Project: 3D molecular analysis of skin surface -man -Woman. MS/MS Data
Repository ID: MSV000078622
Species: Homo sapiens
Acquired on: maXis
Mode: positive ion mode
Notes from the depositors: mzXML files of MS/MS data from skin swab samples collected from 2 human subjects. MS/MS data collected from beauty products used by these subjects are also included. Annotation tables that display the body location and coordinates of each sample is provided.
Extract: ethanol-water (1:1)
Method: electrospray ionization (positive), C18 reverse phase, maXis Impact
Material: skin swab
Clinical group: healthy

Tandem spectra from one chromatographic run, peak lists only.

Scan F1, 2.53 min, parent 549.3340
ions <- data.frame(mass_to_charge = c(279.937, 219.030, 291.124, 355.212, 138.027, 381.109, 481.246, 531.259, 367.078, 123.042, 267.152, 287.101, 249.121, 224.080, 311.124, 401.134, 501.874, 462.068, 271.116, 279.086, 459.092, 547.284, 255.098, 295.127, 301.177, 461.914, 489.232, 281.137, 309.130, 386.720, 401.242, 513.383, 513.847, 267.052, 417.108, 467.194),
  h = c(100, 98, 98, 96, 93, 93, 93, 89, 84, 82, 82, 82, 80, 76, 76, 75, 75, 71, 69, 69, 69, 67, 65, 65, 65, 65, 65, 64, 64, 60, 58, 58, 58, 56, 53, 53))

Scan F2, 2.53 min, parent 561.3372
ions <- data.frame(mass_to_charge = c(549.236, 325.121, 164.997, 439.113, 544.745, 532.654, 207.051, 163.078, 211.087, 335.114, 446.159, 387.088, 559.195, 127.002, 147.063, 277.141, 463.095, 499.128, 273.075, 305.061, 329.055, 329.141, 107.046, 295.069, 187.087, 183.151, 349.114, 399.128, 518.322, 327.112, 349.155, 371.107, 498.483, 382.922, 521.235, 389.114),
  h = c(100, 94, 90, 85, 84, 82, 76, 74, 73, 73, 73, 71, 71, 68, 68, 68, 68, 68, 66, 66, 66, 66, 64, 64, 63, 61, 60, 60, 60, 58, 58, 58, 58, 55, 55, 53))

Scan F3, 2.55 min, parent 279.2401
ions <- data.frame(mass_to_charge = c(223.089, 137.131, 162.078, 239.886, 251.084, 152.025, 179.973, 242.808, 169.014, 261.086, 166.085, 193.081, 176.972, 232.037, 260.109, 202.118, 261.137, 210.074, 165.030, 255.009, 249.118, 239.092, 277.110, 146.996, 251.113),
  h = c(100, 67, 61, 60, 57, 56, 56, 51, 48, 48, 46, 46, 43, 41, 39, 37, 37, 31, 25, 25, 22, 20, 17, 15, 11))

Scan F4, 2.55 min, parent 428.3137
ions <- data.frame(mass_to_charge = c(265.142, 266.147, 184.074, 123.124, 415.265, 217.152, 104.110, 408.252, 280.094, 95.087, 228.011, 124.997, 209.060, 383.331, 119.071, 267.068, 343.164, 416.073, 288.106, 414.102, 123.042, 395.088, 186.962, 264.146, 337.095, 387.123, 425.834, 242.975, 393.156, 339.125, 223.101, 267.992, 411.224, 426.212, 392.115, 403.050),
  h = c(100, 48, 44, 43, 36, 33, 31, 29, 28, 27, 27, 26, 25, 25, 25, 25, 25, 25, 24, 24, 23, 23, 20, 20, 20, 20, 20, 19, 19, 18, 17, 17, 17, 17, 17, 17))

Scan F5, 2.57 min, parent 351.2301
ions <- data.frame(mass_to_charge = c(351.233, 307.125, 300.049, 265.065, 97.129, 233.026, 268.074, 177.107, 196.129, 232.074, 295.117, 242.197, 277.105, 329.051, 329.260, 218.177, 281.101, 109.028, 329.080, 147.078, 154.805, 278.110, 314.203, 296.674),
  h = c(100, 96, 95, 91, 87, 82, 82, 78, 76, 76, 76, 71, 71, 69, 67, 65, 64, 62, 60, 51, 38, 33, 33, 16))

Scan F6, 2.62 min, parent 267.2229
ions <- data.frame(mass_to_charge = c(265.139, 249.112, 250.074, 265.106, 122.916, 171.012, 108.052, 145.070, 189.088, 181.048, 133.086, 135.079, 206.913, 223.092, 207.117, 222.099, 249.152, 97.027, 169.117, 247.174, 201.130, 167.069, 261.099, 229.233, 237.746, 247.127, 191.972),
  h = c(100, 52, 40, 40, 37, 36, 34, 33, 32, 30, 30, 29, 27, 27, 26, 25, 25, 23, 23, 23, 23, 20, 20, 18, 17, 15, 10))

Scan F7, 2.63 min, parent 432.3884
ions <- data.frame(mass_to_charge = c(415.254, 303.084, 284.175, 118.091, 294.953, 169.125, 370.176, 413.115, 416.251, 430.268, 273.046, 299.173, 133.083, 417.247, 415.314, 98.986, 304.110, 98.032, 295.106, 265.198, 293.079, 295.202, 351.203, 404.025, 219.101, 391.221, 379.728, 254.114, 285.778, 413.172, 413.269, 229.100, 302.318, 309.085, 395.230, 418.272),
  h = c(100, 22, 20, 19, 18, 18, 18, 17, 16, 16, 16, 16, 16, 16, 15, 15, 15, 14, 14, 14, 14, 14, 14, 14, 13, 13, 13, 12, 12, 12, 12, 11, 10, 10, 10, 10))

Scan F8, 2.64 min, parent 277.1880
ions <- data.frame(mass_to_charge = c(120.081, 231.117, 103.056, 207.074, 221.126, 187.057, 157.064, 165.094, 173.055, 166.088, 199.095, 230.926, 241.087, 130.071, 75.900, 250.077, 237.088, 257.057, 89.945, 121.059, 183.941, 107.049, 171.124, 232.113, 136.059, 159.060, 260.081, 258.172, 259.161, 191.008, 150.970, 275.158, 153.809, 131.046, 240.821, 240.942),
  h = c(100, 64, 38, 37, 36, 33, 32, 32, 32, 32, 32, 30, 30, 30, 29, 28, 27, 27, 26, 25, 25, 24, 24, 21, 20, 20, 20, 20, 20, 17, 16, 16, 15, 14, 12, 11))

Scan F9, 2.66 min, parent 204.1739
ions <- data.frame(mass_to_charge = c(158.115, 159.118, 141.976, 186.103, 86.001, 184.040, 133.966, 202.181, 167.105, 153.925, 168.125, 174.112, 158.202, 160.151),
  h = c(100, 58, 19, 19, 18, 18, 17, 15, 15, 14, 14, 8, 6, 5))

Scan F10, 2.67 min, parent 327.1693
ions <- data.frame(mass_to_charge = c(285.276, 175.036, 267.156, 177.053, 325.163, 123.043, 327.173, 214.140, 155.102, 121.033, 250.108, 148.052, 251.006, 189.058, 91.052, 165.066, 171.126, 265.062, 286.280, 181.083, 215.143, 325.200, 85.004, 131.055, 139.112, 235.029, 262.068, 304.283, 125.132, 163.035, 96.017, 110.973, 165.087, 206.116, 247.243, 309.076),
  h = c(100, 86, 54, 51, 51, 47, 35, 33, 32, 31, 31, 30, 29, 29, 28, 28, 28, 28, 27, 26, 26, 26, 25, 24, 24, 24, 24, 24, 24, 24, 23, 23, 23, 23, 23, 23))

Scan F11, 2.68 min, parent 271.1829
ions <- data.frame(mass_to_charge = c(205.120, 158.997, 182.072, 183.099, 207.165, 148.974, 217.061, 247.015, 179.072, 199.094, 269.157, 147.042, 209.109, 243.236, 269.098, 119.084, 111.109, 225.085, 233.117, 147.975, 213.046, 239.132, 141.933, 86.008, 181.064, 215.145, 110.117, 213.107, 223.024, 226.146, 239.073, 99.041, 169.990, 185.027, 255.105, 127.031),
  h = c(100, 70, 64, 63, 62, 59, 59, 59, 57, 56, 53, 52, 52, 50, 50, 48, 47, 47, 47, 46, 46, 46, 44, 43, 43, 43, 42, 42, 42, 42, 42, 41, 41, 41, 41, 40))

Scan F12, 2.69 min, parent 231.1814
ions <- data.frame(mass_to_charge = c(209.031, 201.028, 213.112, 139.051, 225.895, 114.055, 158.960, 217.918, 131.851, 167.071, 214.108, 213.160, 214.061, 214.041, 193.114, 213.032, 146.114, 193.161, 215.841, 203.158),
  h = c(100, 94, 88, 87, 81, 75, 72, 65, 63, 63, 62, 54, 54, 50, 46, 43, 38, 38, 37, 24))

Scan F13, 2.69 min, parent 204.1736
ions <- data.frame(mass_to_charge = c(158.114, 202.181, 96.089, 162.124, 152.966, 127.040, 147.092, 188.161, 179.061, 143.103, 185.130, 190.063, 173.058, 200.185),
  h = c(100, 60, 43, 38, 36, 35, 35, 35, 34, 32, 27, 27, 24, 19))

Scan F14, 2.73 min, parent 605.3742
ions <- data.frame(mass_to_charge = c(602.721, 130.080, 603.206, 251.116, 167.061, 603.676, 249.819, 204.075, 285.139, 491.943, 190.107, 325.132, 110.067, 279.130, 508.094, 603.710, 268.159, 279.911, 403.170, 151.060, 413.083, 428.149, 249.119, 380.054, 404.089, 602.186, 296.027, 568.366, 179.080, 522.690, 132.114, 187.074, 250.127, 499.199, 183.102, 361.128),
  h = c(100, 73, 73, 67, 66, 66, 63, 62, 60, 60, 59, 59, 57, 57, 57, 56, 55, 55, 55, 53, 53, 53, 52, 52, 52, 52, 51, 51, 50, 50, 49, 49, 49, 49, 48, 48))

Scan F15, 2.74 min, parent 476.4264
ions <- data.frame(mass_to_charge = c(459.273, 279.136, 253.119, 428.182, 373.161, 408.224, 343.154, 399.142, 131.048, 211.078, 319.086, 233.069, 311.191, 421.137, 322.096, 413.127, 315.154, 161.062, 97.029, 109.099, 388.687, 237.092, 259.029, 128.047, 225.088, 93.049, 232.177, 297.148, 299.061, 320.096, 392.119, 129.103, 281.134, 289.070, 461.269, 170.094),
  h = c(100, 85, 60, 58, 55, 53, 51, 51, 48, 48, 48, 47, 47, 47, 46, 46, 45, 44, 43, 42, 42, 41, 41, 40, 40, 39, 39, 39, 39, 39, 39, 38, 38, 38, 38, 37))

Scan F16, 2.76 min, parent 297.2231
ions <- data.frame(mass_to_charge = c(295.152, 279.137, 237.093, 257.248, 225.090, 280.142, 267.088, 234.078, 280.024, 258.082, 137.992, 144.058, 236.095, 240.071, 258.251, 202.079, 211.075, 155.080, 142.073, 131.044, 257.079, 123.040, 134.031, 146.827, 212.090, 123.115, 153.065, 219.098, 239.086, 187.161, 147.095, 177.881, 223.088, 239.240, 261.124, 152.054),
  h = c(100, 93, 69, 55, 47, 47, 46, 43, 39, 38, 38, 37, 37, 36, 33, 33, 31, 31, 30, 30, 29, 28, 28, 28, 28, 28, 28, 28, 28, 27, 26, 26, 26, 26, 26, 26))

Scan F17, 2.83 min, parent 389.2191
ions <- data.frame(mass_to_charge = c(342.107, 373.172, 182.088, 221.111, 219.071, 187.896, 361.654, 99.043, 197.081, 339.221, 387.127, 265.098, 181.048, 311.170, 128.041, 137.129, 239.073, 346.038, 267.091, 332.086, 110.071, 355.050, 293.175, 329.123, 331.010, 387.158, 243.025, 321.065, 323.222, 149.020, 257.070, 302.083, 326.109, 256.132, 209.155, 387.217),
  h = c(100, 94, 90, 85, 81, 79, 79, 74, 74, 74, 74, 73, 68, 68, 66, 66, 65, 65, 63, 63, 61, 61, 60, 60, 60, 60, 58, 58, 58, 56, 56, 56, 55, 52, 50, 50))

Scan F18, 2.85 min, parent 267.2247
ions <- data.frame(mass_to_charge = c(265.139, 265.103, 249.113, 177.012, 200.042, 247.246, 119.084, 135.118, 219.136, 120.093, 130.104, 192.109, 123.033, 147.042, 193.080, 209.115, 216.051, 249.143, 127.079, 151.074, 179.112, 203.145, 177.173, 83.998, 173.010, 131.000, 142.096, 145.062, 222.118, 109.098, 116.024, 79.070, 156.130, 174.992, 263.109, 225.121),
  h = c(100, 50, 32, 20, 19, 18, 16, 16, 16, 15, 15, 15, 14, 14, 14, 14, 14, 14, 13, 13, 13, 13, 13, 13, 13, 12, 12, 12, 12, 12, 12, 12, 12, 12, 12, 11))

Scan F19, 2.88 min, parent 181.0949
ions <- data.frame(mass_to_charge = c(141.961, 153.054, 171.069, 123.081, 139.033, 134.100, 108.022, 120.019, 140.960, 125.059, 158.130, 181.093, 109.019, 150.056, 99.043, 165.091, 130.957, 105.067, 124.008, 155.065, 178.872),
  h = c(100, 83, 59, 49, 48, 46, 44, 43, 43, 42, 41, 41, 40, 40, 37, 35, 33, 32, 31, 28, 26))

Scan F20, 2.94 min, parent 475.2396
ions <- data.frame(mass_to_charge = c(473.229, 473.193, 288.133, 359.092, 394.167, 128.043, 379.018, 311.170, 153.055, 298.122, 442.191, 456.112, 373.230, 457.324, 189.087, 137.060, 301.094, 338.140, 177.051, 137.017, 181.056, 279.123, 297.151, 146.083, 246.112, 263.099, 315.149, 193.090, 227.108, 309.137, 375.096, 387.123, 449.063, 459.277, 110.034, 201.087),
  h = c(100, 98, 94, 94, 89, 87, 85, 83, 82, 82, 82, 82, 80, 80, 78, 76, 76, 76, 74, 72, 72, 72, 72, 70, 70, 70, 70, 69, 69, 69, 69, 69, 69, 69, 67, 67))

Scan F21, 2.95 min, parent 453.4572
ions <- data.frame(mass_to_charge = c(181.045, 435.513, 269.130, 409.229, 293.137, 335.223, 343.107, 119.047, 170.115, 209.086, 289.171, 451.191, 221.120, 427.108, 202.979, 225.142, 182.150, 341.232, 151.034, 227.092, 187.163, 148.905, 225.112, 243.990, 275.124, 135.086, 253.087, 269.166, 451.233, 182.070, 421.240, 267.156, 436.344, 451.081, 167.079, 255.057),
  h = c(100, 62, 61, 61, 58, 57, 56, 54, 54, 53, 51, 50, 49, 49, 46, 44, 43, 43, 42, 42, 41, 40, 40, 40, 40, 38, 38, 38, 38, 37, 37, 36, 36, 36, 34, 34))

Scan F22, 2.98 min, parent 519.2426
ions <- data.frame(mass_to_charge = c(515.666, 360.931, 123.119, 487.258, 181.051, 273.098, 178.856, 283.086, 309.067, 337.124, 253.150, 254.079, 119.051, 289.919, 206.988, 365.097, 444.114, 477.121, 501.104, 227.113, 222.130, 264.123, 365.147, 503.118, 141.043, 265.146, 297.082, 351.031, 433.207, 122.876, 305.102, 411.063, 433.000, 193.156, 263.093, 274.118),
  h = c(100, 75, 73, 73, 70, 70, 69, 69, 66, 66, 64, 64, 63, 63, 61, 61, 61, 61, 61, 59, 58, 58, 58, 58, 56, 56, 56, 56, 56, 55, 55, 55, 55, 53, 53, 53))

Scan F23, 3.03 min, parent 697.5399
ions <- data.frame(mass_to_charge = c(339.173, 267.157, 690.831, 510.914, 113.037, 247.130, 342.168, 311.089, 554.166, 341.140, 450.194, 577.701, 653.194, 350.714, 638.056, 677.399, 198.113, 337.142, 379.165, 447.146, 667.121, 321.164, 334.200, 394.190, 141.132, 327.173, 385.140, 457.136, 695.242, 161.059, 369.230, 373.191, 397.226, 433.153, 457.191, 351.169),
  h = c(100, 50, 48, 47, 46, 42, 41, 40, 40, 38, 38, 38, 36, 35, 35, 35, 34, 34, 34, 34, 33, 33, 33, 33, 32, 32, 32, 32, 32, 31, 31, 31, 30, 30, 30, 29))

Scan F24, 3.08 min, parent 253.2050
ions <- data.frame(mass_to_charge = c(237.145, 163.042, 105.071, 159.050, 216.753, 251.188, 226.906, 128.863, 177.016, 105.087, 209.111, 181.083, 156.010, 143.068, 214.084, 173.026, 199.100, 237.108, 99.045, 235.133, 152.106, 131.082, 109.059, 191.024, 221.996, 222.848, 105.105),
  h = c(100, 78, 77, 73, 73, 69, 68, 66, 66, 65, 62, 61, 59, 57, 57, 53, 51, 51, 50, 50, 49, 46, 45, 45, 39, 26, 19))

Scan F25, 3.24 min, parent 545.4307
ions <- data.frame(mass_to_charge = c(542.271, 542.796, 534.298, 181.047, 507.748, 523.297, 543.800, 247.133, 277.111, 543.297, 379.110, 401.185, 523.121, 218.041, 313.064, 167.076, 370.122, 307.160, 395.162, 261.124, 361.180, 446.746, 455.219, 215.998, 265.108, 383.065, 495.678, 283.172, 395.190, 408.235, 411.195, 109.026, 492.789, 111.040, 223.104, 339.147),
  h = c(100, 97, 81, 80, 80, 80, 78, 73, 72, 72, 70, 70, 69, 68, 68, 66, 66, 65, 65, 64, 64, 64, 62, 59, 59, 59, 59, 58, 58, 58, 58, 57, 57, 55, 55, 55))

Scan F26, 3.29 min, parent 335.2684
ions <- data.frame(mass_to_charge = c(207.107, 261.825, 288.099, 318.225, 333.131, 250.151, 143.092, 216.121, 94.059, 173.049, 258.081, 277.094, 219.053, 167.071, 205.022, 166.090, 233.086, 317.062, 231.064, 137.095, 256.144, 165.035, 224.947, 257.123, 144.057, 182.045, 245.023, 197.083, 281.113, 251.049, 187.010, 199.150, 187.100, 301.169, 322.935, 331.752),
  h = c(100, 100, 100, 96, 96, 94, 91, 91, 89, 89, 89, 87, 85, 83, 83, 79, 79, 79, 77, 76, 76, 74, 74, 70, 68, 64, 64, 62, 62, 60, 59, 59, 57, 47, 45, 45))

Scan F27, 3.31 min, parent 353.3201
ions <- data.frame(mass_to_charge = c(351.176, 351.212, 249.114, 269.195, 317.175, 160.110, 293.095, 250.094, 107.046, 261.146, 310.106, 90.995, 265.068, 231.082, 334.880, 275.130, 297.232, 315.077, 333.203, 147.114, 318.214, 137.133, 268.819, 351.112, 219.035, 136.040, 193.119, 195.085, 206.075, 279.105, 320.127, 333.167, 348.938, 237.107, 335.218, 344.122),
  h = c(100, 45, 34, 31, 31, 30, 29, 28, 28, 28, 28, 27, 27, 25, 25, 24, 24, 24, 23, 22, 22, 22, 21, 21, 20, 19, 19, 19, 19, 19, 19, 19, 19, 18, 18, 18))

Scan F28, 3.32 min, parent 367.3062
ions <- data.frame(mass_to_charge = c(365.190, 284.939, 182.061, 168.075, 336.122, 181.055, 357.882, 165.094, 225.108, 341.091, 127.042, 125.058, 229.066, 247.133, 365.142, 306.274, 323.167, 124.041, 267.158, 329.006, 349.196, 209.114, 291.160, 331.190, 349.116, 76.045, 108.026, 192.139, 202.166, 306.180, 318.186, 139.036, 176.115, 347.178, 251.156, 309.171),
  h = c(100, 50, 46, 45, 43, 41, 40, 38, 38, 38, 38, 36, 36, 34, 34, 34, 34, 33, 33, 33, 33, 32, 32, 31, 31, 30, 30, 30, 30, 30, 30, 29, 29, 28, 27, 27))

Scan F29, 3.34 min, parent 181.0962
ions <- data.frame(mass_to_charge = c(156.138, 141.960, 132.989, 179.138, 146.966, 133.076, 97.968, 117.946, 156.986, 145.972, 163.021, 156.080),
  h = c(100, 19, 15, 11, 11, 9, 9, 8, 8, 8, 7, 6))

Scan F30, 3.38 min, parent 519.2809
ions <- data.frame(mass_to_charge = c(448.135, 191.068, 242.116, 277.140, 279.121, 394.106, 433.115, 246.176, 266.937, 218.073, 329.064, 226.056, 275.120, 442.136, 464.135, 186.064, 147.075, 291.116, 364.021, 352.063, 487.151, 504.278, 517.275, 150.061, 439.120, 463.179, 517.222, 259.131, 335.182, 355.150, 371.117, 119.051, 269.139, 319.184, 481.061, 182.048),
  h = c(100, 96, 91, 91, 91, 89, 89, 88, 88, 84, 84, 82, 79, 77, 77, 73, 71, 71, 71, 70, 70, 70, 70, 68, 68, 68, 68, 66, 66, 66, 66, 64, 64, 64, 64, 62))

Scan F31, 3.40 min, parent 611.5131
ions <- data.frame(mass_to_charge = c(608.847, 313.109, 591.116, 609.202, 137.095, 265.141, 462.700, 371.136, 589.859, 124.081, 311.102, 133.086, 375.114, 127.110, 297.101, 482.271, 269.149, 527.311, 556.364, 309.161, 492.277, 111.042, 239.156, 260.067, 570.301, 151.035, 267.116, 354.195, 371.251, 593.329, 156.119, 472.463, 580.837, 608.347, 279.145, 347.150),
  h = c(100, 70, 62, 56, 55, 52, 50, 49, 49, 48, 48, 45, 44, 43, 43, 43, 42, 41, 41, 40, 40, 39, 39, 39, 39, 38, 38, 38, 38, 38, 37, 37, 37, 37, 36, 36))

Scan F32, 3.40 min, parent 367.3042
ions <- data.frame(mass_to_charge = c(251.122, 365.191, 309.165, 309.035, 311.170, 310.183, 143.070, 161.197, 261.159, 274.088, 293.125, 76.097, 303.155, 175.079, 151.035, 199.074, 207.093, 335.131, 349.228, 353.143, 209.114, 301.121, 123.039, 294.128, 291.156, 225.123, 255.136, 252.128, 267.262, 209.074, 213.095, 253.080, 246.070, 329.093, 130.041, 239.128),
  h = c(100, 96, 94, 61, 57, 53, 52, 50, 50, 50, 50, 48, 48, 47, 45, 45, 45, 45, 45, 45, 44, 43, 42, 42, 41, 40, 40, 39, 39, 38, 38, 38, 37, 37, 36, 36))

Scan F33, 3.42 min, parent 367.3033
ions <- data.frame(mass_to_charge = c(309.174, 365.191, 252.122, 251.122, 108.088, 347.156, 224.088, 195.021, 285.148, 318.179, 183.112, 146.969, 294.074, 279.135, 317.214, 213.118, 271.098, 91.055, 219.077, 291.151, 173.098, 288.048, 153.160, 267.170, 310.170, 155.975, 196.098, 209.113, 351.220, 163.069, 199.023, 293.138, 308.150, 365.663, 175.071, 195.099),
  h = c(100, 86, 70, 56, 53, 52, 49, 46, 44, 44, 43, 42, 42, 41, 41, 40, 40, 39, 39, 39, 38, 38, 38, 38, 38, 36, 36, 36, 36, 35, 35, 35, 35, 34, 33, 33))

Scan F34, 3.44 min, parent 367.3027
ions <- data.frame(mass_to_charge = c(309.165, 293.138, 251.122, 365.193, 225.087, 175.002, 205.076, 248.135, 287.064, 236.149, 254.116, 253.137, 332.189, 350.069, 361.221, 95.890, 307.152, 199.001, 113.098, 201.112, 250.126, 291.150, 234.163, 331.947, 307.086, 339.088, 359.118, 283.085, 285.175, 219.012, 252.141, 307.861, 233.114, 303.110, 331.197, 339.128),
  h = c(100, 70, 45, 35, 34, 31, 31, 31, 31, 29, 29, 28, 28, 28, 28, 27, 27, 27, 25, 25, 25, 25, 25, 25, 24, 24, 23, 23, 23, 22, 21, 21, 21, 20, 20, 20))

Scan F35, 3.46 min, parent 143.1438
ions <- data.frame(mass_to_charge = c(103.954, 120.156, 125.092, 78.875, 121.958, 118.063, 128.060),
  h = c(100, 73, 73, 67, 60, 57, 45))

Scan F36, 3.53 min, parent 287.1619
ions <- data.frame(mass_to_charge = c(125.099, 159.135, 167.135, 200.159, 204.994, 258.126, 253.087, 182.997, 111.029, 167.030, 135.076, 272.187, 285.287, 193.062, 116.104, 138.898, 219.203, 223.077, 241.145, 155.047, 199.060, 245.179, 285.161, 229.115, 276.072, 271.151, 255.098, 281.093, 269.182, 202.865, 204.208, 144.098, 255.152),
  h = c(100, 93, 86, 84, 84, 82, 80, 79, 77, 77, 75, 73, 71, 70, 68, 68, 68, 68, 68, 66, 66, 66, 64, 62, 61, 59, 57, 57, 55, 48, 38, 27, 21))

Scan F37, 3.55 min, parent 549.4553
ions <- data.frame(mass_to_charge = c(166.090, 536.905, 418.156, 511.147, 161.064, 546.268, 254.139, 233.111, 352.094, 464.152, 152.948, 177.123, 188.098, 342.081, 517.248, 174.966, 275.173, 378.080, 135.009, 427.761, 535.290, 529.013, 94.026, 177.022, 340.195, 471.871, 538.321, 133.083, 255.053, 276.158, 338.107, 417.054, 351.138, 203.047, 353.125, 512.138),
  h = c(100, 100, 97, 97, 84, 84, 83, 81, 80, 80, 78, 78, 78, 78, 78, 77, 77, 77, 75, 75, 73, 72, 70, 70, 70, 70, 70, 69, 69, 69, 67, 67, 66, 64, 64, 64))

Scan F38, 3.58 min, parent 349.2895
ions <- data.frame(mass_to_charge = c(347.182, 165.089, 310.096, 107.013, 143.106, 212.135, 323.332, 243.139, 195.005, 236.832, 252.195, 326.036, 121.105, 167.107, 281.327, 230.152, 323.923, 347.142, 169.125, 259.131, 333.193, 311.053, 331.122, 280.160, 258.942, 247.083, 292.160, 124.970, 185.073, 236.174, 304.057, 327.871, 150.989, 328.019, 271.046, 347.108),
  h = c(100, 81, 77, 73, 73, 71, 71, 69, 68, 68, 68, 68, 66, 66, 66, 63, 63, 60, 56, 55, 55, 53, 53, 52, 50, 48, 47, 45, 44, 44, 44, 44, 39, 39, 37, 32))

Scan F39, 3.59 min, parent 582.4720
ions <- data.frame(mass_to_charge = c(579.848, 412.346, 209.083, 579.351, 210.082, 467.343, 545.259, 580.621, 561.224, 271.121, 454.170, 537.753, 340.130, 265.081, 223.100, 305.143, 512.259, 548.908, 153.049, 235.056, 295.150, 580.332, 137.056, 480.171, 315.120, 377.087, 580.363, 580.852, 308.095, 245.023, 265.134, 295.085, 346.060, 358.142, 439.234, 535.163),
  h = c(100, 34, 31, 29, 28, 28, 28, 28, 27, 26, 25, 25, 25, 24, 23, 23, 23, 23, 23, 23, 23, 22, 22, 22, 21, 21, 21, 21, 20, 20, 20, 20, 20, 20, 20, 20))

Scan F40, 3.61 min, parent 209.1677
ions <- data.frame(mass_to_charge = c(149.136, 151.096, 93.070, 157.106, 191.139, 165.096, 139.029, 181.114, 153.088, 121.030, 103.053, 120.086, 150.935, 181.082, 122.070, 123.077, 133.101, 153.984, 183.096),
  h = c(100, 78, 63, 60, 59, 58, 56, 56, 55, 54, 53, 50, 50, 49, 47, 45, 45, 42, 41))
